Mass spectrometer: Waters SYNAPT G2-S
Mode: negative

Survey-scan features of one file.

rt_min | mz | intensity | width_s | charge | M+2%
10.65 | 708.515 | 6.2e2 | 12 | - | -
10.66 | 821.517 | 1.3e3 | 82 | - | -
10.66 | 817.504 | 1.0e3 | 10 | - | -
10.66 | 649.461 | 1.0e3 | 42 | - | -
10.66 | 871.444 | 9.0e2 | 10 | - | -
10.66 | 917.481 | 8.7e2 | 56 | - | -
10.66 | 818.436 | 8.2e2 | 41 | - | -
10.66 | 824.541 | 8.0e2 | 13 | 1 | -
10.66 | 819.533 | 7.5e2 | 14 | - | -
10.66 | 885.451 | 7.4e2 | 20 | - | -
10.66 | 895.520 | 7.4e2 | 15 | - | -
10.66 | 1001.465 | 5.5e2 | 14 | - | -
10.68 | 883.445 | 1.2e3 | 13 | - | -
10.68 | 818.455 | 8.7e2 | 18 | - | -
10.68 | 788.537 | 8.5e2 | 8 | - | -
10.68 | 878.542 | 7.8e2 | 36 | - | -
10.68 | 887.477 | 7.4e2 | 10 | - | -
10.68 | 967.460 | 6.7e2 | 28 | - | -
10.68 | 852.523 | 5.9e2 | 41 | - | -
10.68 | 926.648 | 5.6e2 | 16 | - | -
10.70 | 886.451 | 1.5e3 | 36 | - | -
10.70 | 838.548 | 1.4e3 | 8 | - | -
10.70 | 804.416 | 9.8e2 | 26 | - | -
10.70 | 862.432 | 9.8e2 | 48 | - | -
10.70 | 804.539 | 9.2e2 | 19 | - | -
10.70 | 820.412 | 8.5e2 | 57 | - | -
10.70 | 904.531 | 7.7e2 | 13 | - | -
10.70 | 858.619 | 4.5e2 | 8 | - | -
10.70 | 718.387 | 4.5e2 | 9 | - | -
10.70 | 525.281 | 4.4e2 | 9 | - | -
10.71 | 847.539 | 1.3e3 | 7 | - | -
10.71 | 768.496 | 1.1e3 | 19 | - | -
10.71 | 874.549 | 1.1e3 | 68 | - | -
10.71 | 489.259 | 1.0e3 | 7 | - | -
10.71 | 892.460 | 9.1e2 | 11 | - | -
10.71 | 888.444 | 8.4e2 | 7 | - | -
10.71 | 778.524 | 7.3e2 | 13 | - | -
10.71 | 749.575 | 6.2e2 | 31 | - | -
10.71 | 901.467 | 6.1e2 | 10 | - | -
10.71 | 1012.491 | 5.8e2 | 29 | - | -
10.71 | 735.476 | 5.5e2 | 11 | - | -
10.71 | 419.256 | 5.0e2 | 9 | - | -
10.73 | 831.442 | 1.4e3 | 35 | 1 | -
10.73 | 835.441 | 1.1e3 | 11 | - | -
10.73 | 878.504 | 9.0e2 | 20 | - | -
10.73 | 821.550 | 7.7e2 | 30 | - | -
10.73 | 788.577 | 6.2e2 | 38 | - | -
10.73 | 665.438 | 5.4e2 | 39 | - | -
10.75 | 879.525 | 1.1e3 | 30 | - | -
10.75 | 924.491 | 7.5e2 | 21 | - | -
10.75 | 835.421 | 7.4e2 | 15 | - | -
10.75 | 792.436 | 6.7e2 | 14 | - | -
10.75 | 664.478 | 6.5e2 | 4 | - | -
10.75 | 792.522 | 6.2e2 | 6 | - | -
10.75 | 680.457 | 6.2e2 | 63 | - | -
10.75 | 843.409 | 5.6e2 | 9 | - | -
10.75 | 956.550 | 5.6e2 | 4 | - | -
10.75 | 455.240 | 4.4e2 | 14 | - | -
10.77 | 863.436 | 1.4e3 | 47 | 1 | 106
10.77 | 788.528 | 1.3e3 | 13 | - | -
10.77 | 805.417 | 1.0e3 | 10 | - | -
10.77 | 1009.472 | 9.6e2 | 46 | 1 | -
10.77 | 843.464 | 9.5e2 | 38 | - | -
10.77 | 849.533 | 7.9e2 | 10 | - | -
10.77 | 885.598 | 6.9e2 | 10 | - | -
10.77 | 866.546 | 6.6e2 | 12 | - | -
10.77 | 885.462 | 6.5e2 | 7 | - | -
10.77 | 791.379 | 6.4e2 | 29 | - | -
10.77 | 907.550 | 5.8e2 | 23 | - | -
10.78 | 819.410 | 1.4e3 | 46 | - | -
10.78 | 859.440 | 1.3e3 | 52 | - | -
10.78 | 829.431 | 1.2e3 | 23 | - | -
10.78 | 803.414 | 1.1e3 | 53 | - | -
10.78 | 896.567 | 1.0e3 | 61 | - | -
10.78 | 879.516 | 8.2e2 | 37 | - | -
10.78 | 886.604 | 7.6e2 | 8 | - | -
10.78 | 819.492 | 6.6e2 | 25 | 1 | -
10.78 | 971.455 | 5.2e2 | 26 | - | -
10.80 | 891.628 | 7.5e2 | 7 | - | -
10.80 | 806.594 | 6.3e2 | 7 | - | -
10.80 | 296.616 | 5.2e2 | 10 | - | -
10.83 | 563.340 | 1.3e3 | 7 | - | -
10.83 | 778.539 | 7.0e2 | 8 | - | -
10.83 | 872.439 | 6.3e2 | 20 | - | -
10.83 | 657.545 | 6.3e2 | 8 | - | -
10.83 | 896.612 | 5.0e2 | 11 | - | -
10.85 | 769.512 | 9.6e2 | 8 | - | -
10.85 | 297.243 | 9.5e2 | 15 | - | -
10.85 | 715.490 | 8.9e2 | 22 | - | -
10.85 | 813.560 | 8.3e2 | 26 | - | -
10.86 | 748.566 | 1.3e3 | 75 | - | -
10.86 | 805.396 | 9.8e2 | 44 | - | -
10.86 | 807.496 | 9.3e2 | 12 | - | -
10.86 | 838.430 | 8.5e2 | 70 | - | -
10.86 | 822.550 | 7.7e2 | 14 | - | -
10.86 | 903.466 | 7.7e2 | 37 | - | -
10.86 | 860.449 | 6.3e2 | 5 | - | -
10.86 | 884.451 | 5.5e2 | 33 | - | -
10.86 | 808.439 | 5.4e2 | 10 | - | -
10.86 | 905.541 | 5.1e2 | 11 | - | -
10.86 | 796.583 | 4.9e2 | 10 | - | -
10.88 | 749.497 | 1.2e3 | 9 | - | -
10.88 | 876.488 | 1.0e3 | 17 | - | -
10.88 | 875.438 | 7.6e2 | 6 | - | -
10.88 | 764.549 | 7.4e2 | 28 | - | -
10.88 | 750.532 | 6.5e2 | 18 | - | -
10.90 | 817.427 | 1.5e3 | 23 | - | -
10.90 | 792.544 | 1.1e3 | 18 | - | -
10.90 | 791.511 | 1.0e3 | 13 | - | -
10.90 | 871.446 | 9.1e2 | 18 | - | -
10.90 | 775.386 | 6.0e2 | 19 | - | -
10.90 | 877.449 | 6.0e2 | 33 | - | -
10.90 | 726.509 | 4.9e2 | 14 | - | -
10.90 | 901.456 | 4.7e2 | 11 | - | -
10.91 | 861.455 | 1.4e3 | 34 | - | -
10.91 | 834.428 | 1.2e3 | 25 | 1 | -
10.91 | 806.543 | 8.2e2 | 19 | - | -
10.91 | 860.438 | 6.1e2 | 34 | - | -
10.91 | 830.432 | 5.9e2 | 25 | - | -
10.93 | 830.585 | 8.5e2 | 47 | - | -
10.93 | 984.456 | 7.8e2 | 16 | - | -
10.93 | 649.461 | 7.8e2 | 7 | - | -
10.93 | 831.411 | 6.9e2 | 31 | - | -
10.93 | 735.499 | 6.3e2 | 14 | - | -
10.93 | 809.417 | 5.3e2 | 8 | - | -
10.95 | 842.446 | 1.4e3 | 13 | - | -
10.95 | 725.512 | 9.9e2 | 7 | - | -
10.95 | 705.508 | 9.6e2 | 9 | - | -
10.95 | 845.547 | 8.0e2 | 37 | - | -
10.95 | 750.499 | 5.7e2 | 9 | - | -
10.95 | 915.468 | 5.7e2 | 10 | - | -
10.97 | 849.444 | 1.5e3 | 34 | 1 | -
10.97 | 876.474 | 1.3e3 | 41 | - | -
10.97 | 780.537 | 7.8e2 | 29 | - | -
10.97 | 897.580 | 6.0e2 | 6 | - | -
10.97 | 857.607 | 5.7e2 | 38 | - | -
10.97 | 918.481 | 5.5e2 | 20 | - | -
10.97 | 829.572 | 5.5e2 | 10 | - | -
10.97 | 807.590 | 5.4e2 | 14 | - | -
10.97 | 758.536 | 4.9e2 | 11 | - | -
10.97 | 600.465 | 4.1e2 | 18 | - | -
10.98 | 821.533 | 1.4e3 | 7 | - | -
10.98 | 874.458 | 1.2e3 | 48 | - | -
10.98 | 765.525 | 8.5e2 | 7 | - | -
10.98 | 489.276 | 8.2e2 | 9 | - | -
10.98 | 864.441 | 8.1e2 | 27 | - | -
10.98 | 804.413 | 7.7e2 | 39 | - | -
10.98 | 904.532 | 5.3e2 | 9 | - | -
10.98 | 554.317 | 5.1e2 | 9 | - | -
10.98 | 525.281 | 4.9e2 | 11 | - | -
10.98 | 683.637 | 4.5e2 | 13 | - | -
11.01 | 778.402 | 1.4e3 | 54 | - | -
11.01 | 820.511 | 9.0e2 | 21 | - | -
11.01 | 750.519 | 8.4e2 | 18 | - | -
11.01 | 824.570 | 8.3e2 | 33 | - | -
11.01 | 960.450 | 8.2e2 | 8 | - | -
11.01 | 831.433 | 8.2e2 | 8 | - | -
11.01 | 779.555 | 6.2e2 | 10 | - | -
11.01 | 904.468 | 6.0e2 | 13 | - | -
11.01 | 751.532 | 4.7e2 | 11 | - | -
11.01 | 893.465 | 4.7e2 | 7 | - | -
11.03 | 770.503 | 1.0e3 | 40 | - | -
11.03 | 664.472 | 9.1e2 | 15 | - | -
11.03 | 757.504 | 8.9e2 | 26 | - | -
11.03 | 894.538 | 5.6e2 | 6 | - | -
11.05 | 788.519 | 1.3e3 | 20 | - | -
11.05 | 768.540 | 1.1e3 | 20 | - | -
11.05 | 821.515 | 1.0e3 | 8 | - | -
11.05 | 818.591 | 8.5e2 | 57 | - | -
11.05 | 850.559 | 6.9e2 | 15 | - | -
11.05 | 881.527 | 6.3e2 | 8 | - | -
11.05 | 744.608 | 4.6e2 | 6 | - | -
11.06 | 746.554 | 1.0e3 | 5 | - | -
11.06 | 860.449 | 7.0e2 | 8 | - | -
11.06 | 688.547 | 7.0e2 | 27 | - | -
11.06 | 805.546 | 5.8e2 | 13 | - | -
11.06 | 783.558 | 4.8e2 | 11 | - | -
11.08 | 804.529 | 6.6e2 | 8 | - | -
11.08 | 856.662 | 6.5e2 | 32 | - | -
11.08 | 355.321 | 5.5e2 | 10 | - | -
11.08 | 763.384 | 5.1e2 | 11 | - | -
11.10 | 767.537 | 1.5e3 | 11 | - | -
11.10 | 776.513 | 1.0e3 | 39 | - | -
11.10 | 719.539 | 7.9e2 | 11 | 1 | -
11.10 | 990.494 | 3.8e2 | 6 | - | -
11.11 | 695.473 | 1.5e3 | 35 | - | -
11.11 | 902.542 | 7.9e2 | 23 | - | -
11.11 | 842.430 | 5.7e2 | 16 | - | -
11.11 | 574.449 | 5.6e2 | 14 | - | -
11.11 | 806.401 | 4.7e2 | 5 | - | -
11.13 | 821.528 | 1.5e3 | 20 | - | -
11.13 | 792.428 | 1.3e3 | 14 | - | -
11.13 | 808.532 | 1.1e3 | 38 | - | -
11.13 | 604.482 | 8.5e2 | 20 | - | -
11.13 | 757.515 | 8.5e2 | 10 | - | -
11.13 | 805.427 | 7.9e2 | 31 | - | -
11.15 | 691.453 | 1.4e3 | 45 | - | -
11.15 | 805.573 | 1.0e3 | 27 | - | -
11.15 | 727.523 | 9.7e2 | 36 | - | -
11.15 | 754.502 | 9.6e2 | 42 | - | -
11.15 | 321.210 | 9.4e2 | 62 | - | -
11.15 | 422.229 | 9.0e2 | 57 | - | -
11.15 | 791.597 | 7.1e2 | 52 | - | -
11.15 | 709.477 | 6.9e2 | 11 | - | -
11.15 | 852.581 | 5.5e2 | 7 | - | -
11.15 | 943.626 | 5.1e2 | 18 | - | -
11.17 | 821.551 | 1.1e3 | 25 | - | -
11.17 | 849.448 | 1.1e3 | 17 | - | -
11.17 | 785.576 | 9.6e2 | 47 | - | -
11.17 | 871.437 | 9.3e2 | 48 | - | -
11.17 | 820.534 | 8.9e2 | 12 | - | -
11.17 | 912.458 | 8.8e2 | 36 | - | -
11.17 | 680.618 | 8.3e2 | 22 | - | -
11.17 | 690.470 | 6.7e2 | 20 | - | -
11.19 | 901.544 | 1.3e3 | 17 | - | -
11.19 | 813.552 | 1.1e3 | 9 | 1 | -
11.19 | 744.485 | 8.5e2 | 66 | - | -
11.19 | 808.545 | 8.5e2 | 10 | - | -
11.19 | 880.614 | 8.4e2 | 34 | - | -
11.19 | 728.522 | 7.9e2 | 46 | - | -
11.19 | 856.507 | 7.5e2 | 7 | - | -
11.19 | 657.540 | 6.0e2 | 20 | - | -
11.19 | 823.420 | 5.6e2 | 28 | - | -
11.19 | 840.532 | 5.2e2 | 21 | - | -
11.19 | 763.543 | 4.9e2 | 30 | - | -
11.21 | 891.638 | 1.4e3 | 36 | - | -
11.21 | 824.561 | 1.2e3 | 10 | - | -
11.21 | 809.534 | 1.2e3 | 31 | - | -
11.21 | 792.523 | 1.1e3 | 32 | - | -
11.21 | 701.509 | 1.1e3 | 23 | - | -
11.21 | 959.461 | 1.0e3 | 13 | - | -
11.21 | 692.516 | 8.7e2 | 33 | - | -
11.21 | 886.607 | 8.6e2 | 26 | - | -
11.21 | 755.520 | 8.5e2 | 29 | - | -
11.21 | 719.527 | 8.5e2 | 9 | - | -
11.21 | 780.587 | 7.8e2 | 43 | - | -
11.21 | 700.527 | 7.4e2 | 27 | - | -
11.21 | 849.553 | 7.4e2 | 24 | - | -
11.21 | 882.619 | 7.4e2 | 37 | - | -
11.21 | 896.610 | 7.1e2 | 23 | - | -
11.21 | 726.502 | 6.8e2 | 10 | - | -
11.21 | 788.507 | 5.7e2 | 11 | - | -
11.21 | 735.478 | 5.4e2 | 31 | - | -
11.21 | 674.513 | 5.1e2 | 9 | - | -
11.23 | 843.531 | 1.4e3 | 65 | - | -
11.23 | 762.500 | 1.4e3 | 28 | - | -
11.23 | 756.517 | 1.2e3 | 42 | - | -
11.23 | 983.459 | 1.1e3 | 7 | - | -
11.23 | 671.464 | 1.1e3 | 23 | - | -
11.23 | 800.544 | 9.3e2 | 25 | - | -
11.23 | 822.526 | 9.1e2 | 17 | 1 | 84
11.23 | 850.543 | 8.7e2 | 37 | - | -
11.23 | 904.614 | 8.1e2 | 12 | - | -
11.23 | 930.599 | 8.0e2 | 14 | - | -
11.23 | 829.571 | 7.6e2 | 14 | - | -
11.23 | 672.522 | 7.1e2 | 32 | - | -
11.23 | 898.491 | 7.0e2 | 17 | - | -
11.23 | 885.456 | 7.0e2 | 18 | - | -
11.23 | 878.595 | 6.5e2 | 16 | - | -
11.23 | 701.475 | 6.5e2 | 29 | - | -
11.23 | 792.511 | 6.2e2 | 19 | - | -
11.23 | 493.371 | 6.0e2 | 20 | - | -
11.23 | 853.541 | 4.8e2 | 9 | - | -
11.25 | 804.539 | 1.5e3 | 15 | - | -
11.25 | 775.509 | 1.5e3 | 23 | - | -
11.25 | 675.459 | 1.4e3 | 37 | 1 | -
11.25 | 749.496 | 1.3e3 | 18 | - | -
11.25 | 761.493 | 1.3e3 | 29 | - | -
11.25 | 801.525 | 1.3e3 | 17 | 1 | -
11.25 | 831.443 | 1.2e3 | 15 | - | -
11.25 | 719.544 | 1.0e3 | 27 | - | -
11.25 | 822.554 | 9.3e2 | 12 | - | -
11.25 | 688.493 | 9.3e2 | 54 | - | -
11.25 | 717.469 | 9.1e2 | 19 | - | -
11.25 | 758.530 | 8.3e2 | 10 | - | -
11.25 | 891.561 | 7.6e2 | 51 | - | -
11.25 | 721.463 | 7.4e2 | 50 | - | -
11.25 | 732.588 | 7.2e2 | 40 | - | -
11.25 | 503.412 | 6.6e2 | 30 | - | -
11.25 | 784.620 | 5.9e2 | 33 | - | -
11.25 | 828.483 | 5.7e2 | 23 | - | -
11.25 | 628.495 | 5.0e2 | 12 | - | -
11.26 | 695.466 | 1.4e3 | 13 | - | -
11.26 | 743.485 | 1.4e3 | 36 | - | -
11.26 | 911.455 | 1.4e3 | 30 | - | -
11.26 | 767.541 | 1.3e3 | 14 | - | -
11.26 | 590.458 | 1.2e3 | 6 | - | -
11.26 | 822.515 | 1.2e3 | 64 | 1 | -
11.26 | 750.529 | 1.1e3 | 28 | 1 | -
11.26 | 757.504 | 1.1e3 | 15 | - | -
11.26 | 865.541 | 1.1e3 | 29 | - | -
11.26 | 663.450 | 1.0e3 | 12 | - | -
11.26 | 891.466 | 8.5e2 | 22 | - | -
11.26 | 871.569 | 8.3e2 | 29 | - | -
11.26 | 803.411 | 7.8e2 | 10 | - | -
11.26 | 842.467 | 7.8e2 | 34 | - | -
11.26 | 697.481 | 7.5e2 | 34 | - | -
11.26 | 862.453 | 7.5e2 | 11 | - | -
11.26 | 507.386 | 7.4e2 | 36 | - | -
11.26 | 309.174 | 6.5e2 | 77 | - | -
11.26 | 737.492 | 6.4e2 | 33 | - | -
11.26 | 724.522 | 6.2e2 | 19 | - | -
11.26 | 664.461 | 4.6e2 | 6 | - | -
11.26 | 846.486 | 4.6e2 | 6 | - | -
11.28 | 691.538 | 1.1e3 | 27 | - | -
11.28 | 841.448 | 1.1e3 | 15 | - | -
11.28 | 689.476 | 1.1e3 | 20 | - | -
11.28 | 283.264 | 1.0e3 | 28 | - | -
11.28 | 769.549 | 9.3e2 | 29 | - | -
11.28 | 906.629 | 9.2e2 | 37 | - | -
11.28 | 798.654 | 9.1e2 | 39 | 1 | -
11.28 | 845.546 | 8.3e2 | 9 | - | -
11.28 | 722.535 | 6.8e2 | 12 | - | -
11.28 | 860.691 | 6.8e2 | 15 | - | -
11.28 | 649.464 | 6.5e2 | 17 | - | -
11.28 | 771.636 | 6.2e2 | 18 | - | -
11.28 | 114.934 | 5.6e2 | 24 | - | -
11.28 | 716.489 | 5.4e2 | 14 | - | -
11.30 | 818.568 | 1.5e3 | 10 | - | -
11.30 | 830.670 | 1.1e3 | 35 | - | -
11.30 | 736.517 | 1.0e3 | 35 | - | -
11.30 | 828.565 | 1.0e3 | 25 | - | -
11.30 | 809.553 | 1.0e3 | 39 | - | -
11.30 | 726.511 | 9.5e2 | 25 | - | -
11.30 | 729.561 | 9.2e2 | 24 | - | -
11.30 | 809.507 | 9.0e2 | 12 | - | -
11.30 | 844.537 | 9.0e2 | 91 | - | -
11.30 | 780.545 | 8.4e2 | 31 | - | -
11.30 | 914.582 | 7.2e2 | 22 | - | -
11.30 | 929.606 | 6.8e2 | 12 | - | -
11.30 | 469.256 | 6.6e2 | 19 | - | -
11.30 | 575.432 | 5.8e2 | 17 | - | -
11.30 | 351.220 | 5.5e2 | 42 | - | -
11.31 | 823.565 | 1.3e3 | 25 | - | -
11.31 | 831.663 | 1.2e3 | 39 | 1 | -
11.31 | 777.413 | 1.2e3 | 9 | - | -
11.31 | 821.513 | 1.0e3 | 15 | - | -
11.31 | 816.544 | 9.1e2 | 47 | - | -
11.31 | 770.501 | 8.8e2 | 26 | - | -
11.31 | 674.482 | 8.8e2 | 32 | - | -
11.31 | 777.556 | 7.4e2 | 21 | - | -
11.31 | 781.496 | 7.3e2 | 29 | - | -
11.31 | 241.217 | 7.1e2 | 33 | - | -
11.31 | 692.456 | 6.3e2 | 26 | - | -
11.31 | 728.637 | 6.3e2 | 25 | - | -
11.31 | 719.517 | 6.0e2 | 5 | - | -
11.31 | 517.429 | 5.6e2 | 17 | - | -
11.31 | 884.587 | 5.3e2 | 6 | - | -
11.31 | 577.425 | 4.8e2 | 27 | - | -
11.33 | 824.542 | 1.4e3 | 21 | - | -
11.33 | 818.515 | 1.2e3 | 36 | - | -
11.33 | 822.546 | 1.1e3 | 25 | - | -
11.33 | 767.513 | 1.0e3 | 30 | - | -
11.33 | 886.459 | 1.0e3 | 8 | - | -
11.33 | 758.499 | 8.4e2 | 19 | - | -
11.33 | 888.459 | 6.7e2 | 17 | - | -
11.33 | 877.553 | 6.0e2 | 10 | - | -
11.33 | 903.566 | 5.5e2 | 7 | - | -
11.33 | 799.588 | 5.4e2 | 51 | - | -
11.33 | 807.592 | 5.0e2 | 8 | - | -
11.35 | 668.618 | 1.4e3 | 42 | 1 | -
11.35 | 742.506 | 1.2e3 | 37 | - | -
11.35 | 649.445 | 1.2e3 | 28 | - | -
11.35 | 778.569 | 9.6e2 | 49 | - | -
11.35 | 730.573 | 8.7e2 | 19 | - | -
11.35 | 908.644 | 8.3e2 | 36 | - | -
11.35 | 842.450 | 8.2e2 | 23 | - | -
11.35 | 712.491 | 6.4e2 | 29 | - | -
11.35 | 960.605 | 6.3e2 | 47 | - | -
11.35 | 930.606 | 6.1e2 | 17 | - | -
11.35 | 875.551 | 5.9e2 | 17 | - | -
11.35 | 819.589 | 5.4e2 | 18 | - | -
11.35 | 896.465 | 4.6e2 | 7 | - | -
11.35 | 876.672 | 4.5e2 | 12 | - | -
11.35 | 808.621 | 3.7e2 | 9 | - | -
11.38 | 759.608 | 1.4e3 | 38 | - | -
11.38 | 730.508 | 1.3e3 | 36 | - | -
11.38 | 663.458 | 1.1e3 | 9 | - | -
11.38 | 664.481 | 9.4e2 | 21 | - | -
11.38 | 805.547 | 8.3e2 | 21 | - | -
11.38 | 737.508 | 7.7e2 | 8 | - | -
11.38 | 770.566 | 7.3e2 | 33 | - | -
11.38 | 714.623 | 5.9e2 | 20 | - | -
11.38 | 783.561 | 5.9e2 | 31 | - | -
11.39 | 888.675 | 1.4e3 | 38 | 1 | -
11.39 | 844.676 | 9.5e2 | 23 | - | -
11.39 | 876.556 | 8.8e2 | 40 | - | -
11.39 | 294.182 | 8.5e2 | 58 | - | -
11.39 | 451.451 | 8.1e2 | 30 | - | -
11.39 | 839.542 | 8.0e2 | 10 | - | -
11.39 | 795.535 | 7.9e2 | 13 | - | -
11.39 | 831.445 | 6.4e2 | 19 | - | -
11.39 | 845.533 | 6.0e2 | 13 | - | -
11.39 | 903.465 | 5.4e2 | 14 | - | -
11.39 | 809.563 | 5.1e2 | 11 | - | -
11.41 | 792.551 | 1.3e3 | 7 | - | -
11.41 | 677.435 | 8.6e2 | 33 | - | -
11.41 | 850.565 | 6.5e2 | 15 | - | -
11.41 | 698.510 | 6.1e2 | 14 | - | -
11.41 | 779.571 | 6.0e2 | 30 | - | -
